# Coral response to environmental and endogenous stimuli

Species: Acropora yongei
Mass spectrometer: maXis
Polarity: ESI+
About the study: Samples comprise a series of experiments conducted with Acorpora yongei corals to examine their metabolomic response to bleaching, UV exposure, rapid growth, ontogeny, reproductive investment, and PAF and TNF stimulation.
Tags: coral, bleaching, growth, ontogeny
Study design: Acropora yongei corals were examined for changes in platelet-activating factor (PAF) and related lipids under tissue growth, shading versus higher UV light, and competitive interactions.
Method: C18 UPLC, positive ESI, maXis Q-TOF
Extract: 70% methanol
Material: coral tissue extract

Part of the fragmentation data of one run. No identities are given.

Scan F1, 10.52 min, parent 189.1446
108.074 14
118.058 12
121.082 11
134.094 100
135.098 21
145.090 11
149.117 72
172.111 16
174.123 18
175.135 12

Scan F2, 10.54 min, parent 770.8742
158.963 18
226.951 100
227.955 11
294.937 27
362.925 42
363.924 14
419.180 11
430.914 38
445.168 13
768.065 12

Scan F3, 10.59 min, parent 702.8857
226.951 100
227.955 23
294.939 27
295.940 10
331.084 10
362.920 25
362.926 21
421.888 10
430.914 21
644.503 11

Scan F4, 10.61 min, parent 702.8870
158.964 10
226.952 100
243.942 8
294.936 12
339.209 6
362.927 33
430.919 8
494.543 6
629.460 7
698.872 7

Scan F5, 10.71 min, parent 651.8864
176.956 20
226.950 100
243.942 71
246.147 20
294.935 28
310.926 21
311.928 22
312.841 20
313.151 22
649.655 20

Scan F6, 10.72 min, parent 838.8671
173.078 36
226.951 100
227.959 44
362.924 74
363.941 31
430.913 70
498.899 29
566.888 33
567.890 36
836.771 44

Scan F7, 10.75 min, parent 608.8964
135.001 19
158.965 22
197.980 19
200.953 100
226.959 18
267.960 17
268.945 21
324.886 17
336.930 19
579.860 18

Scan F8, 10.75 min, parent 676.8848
200.952 53
226.953 82
242.922 19
265.969 21
336.928 100
362.933 43
379.909 21
404.915 67
472.903 39
473.898 20

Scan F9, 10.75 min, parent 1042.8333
158.960 19
226.954 100
242.933 20
430.920 25
566.884 39
634.869 27
644.759 18
702.832 22
703.450 18
770.843 29

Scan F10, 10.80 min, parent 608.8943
121.003 11
130.009 12
135.026 11
200.985 100
216.959 10
226.988 39
294.982 11
336.972 21
514.974 11
576.482 12

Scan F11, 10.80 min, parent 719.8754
226.989 100
294.983 25
312.059 21
335.218 20
362.993 20
381.025 23
447.973 21
494.663 43
537.551 27
679.003 21

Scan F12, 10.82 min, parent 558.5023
135.002 34
158.964 41
175.951 34
193.189 33
200.952 87
216.921 75
226.951 100
294.935 51
394.292 33
555.411 32

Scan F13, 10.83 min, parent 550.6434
107.963 87
158.957 85
216.924 100
226.949 91
263.197 81
282.314 85
342.954 99
462.270 82
493.358 78
513.459 75

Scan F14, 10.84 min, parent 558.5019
135.006 35
138.064 36
200.951 69
216.921 64
218.922 41
226.953 100
307.169 32
323.126 32
353.917 29
556.341 31

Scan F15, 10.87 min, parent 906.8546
226.950 37
228.955 15
294.938 43
295.931 15
362.924 83
430.913 100
432.932 17
462.879 18
498.897 38
566.895 36

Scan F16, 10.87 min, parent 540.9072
158.963 14
200.953 100
223.100 14
226.951 13
280.262 16
293.205 13
380.894 15
407.197 15
435.238 13
539.402 17

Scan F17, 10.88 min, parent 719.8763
158.964 31
218.917 15
226.951 100
242.926 21
294.945 22
310.923 17
311.933 19
362.929 30
378.928 14
490.424 14

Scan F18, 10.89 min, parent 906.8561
158.963 30
226.953 35
294.936 26
362.926 38
364.929 19
430.915 100
498.899 37
566.889 20
703.889 18
762.822 18

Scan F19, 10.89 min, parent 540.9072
134.991 16
135.017 14
150.128 12
200.951 100
230.931 12
265.965 11
322.185 11
325.028 10
443.366 11
539.338 13

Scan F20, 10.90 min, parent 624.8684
200.955 57
203.071 19
216.925 33
226.950 100
268.938 19
282.886 18
386.182 19
443.006 21
555.335 21
559.428 19

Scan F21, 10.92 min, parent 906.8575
226.951 83
294.936 44
362.923 51
370.876 18
430.914 90
495.876 17
498.899 100
566.902 22
634.874 26
744.868 19

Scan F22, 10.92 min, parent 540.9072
92.030 17
181.083 16
200.951 100
220.033 16
226.950 27
243.948 15
266.992 15
267.050 14
273.081 18
447.394 15

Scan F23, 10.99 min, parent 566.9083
158.963 38
158.994 6
159.969 8
226.951 100
227.955 10
294.938 15
295.926 8
305.009 6
320.864 10
564.634 10

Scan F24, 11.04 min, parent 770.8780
135.003 11
158.964 23
226.951 100
227.948 10
294.934 33
362.926 39
385.235 9
404.910 9
498.892 19
615.565 12

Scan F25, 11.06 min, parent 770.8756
158.964 19
160.968 13
189.162 11
226.949 100
294.940 44
343.945 12
362.925 55
430.912 32
474.921 13
498.892 16

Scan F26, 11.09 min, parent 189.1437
121.086 15
130.059 8
134.096 100
135.099 12
146.097 9
149.119 59
150.125 9
160.110 38
172.109 16
174.129 10

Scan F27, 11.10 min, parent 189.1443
134.096 100
135.100 42
145.081 12
146.095 10
148.112 11
149.116 30
150.122 20
151.126 13
173.118 11
189.142 14

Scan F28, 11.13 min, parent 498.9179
90.970 7
158.963 100
159.969 13
226.951 48
385.068 8
386.213 10
391.373 8
495.581 9
496.576 22
497.263 10

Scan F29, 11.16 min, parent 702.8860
158.964 14
226.951 100
227.956 6
242.939 6
294.941 13
296.943 7
352.909 6
362.922 19
430.913 5
449.353 5

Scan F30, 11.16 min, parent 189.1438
119.060 12
134.095 100
135.101 20
135.123 11
145.084 10
148.110 11
149.117 34
172.106 16
173.111 12
174.125 11
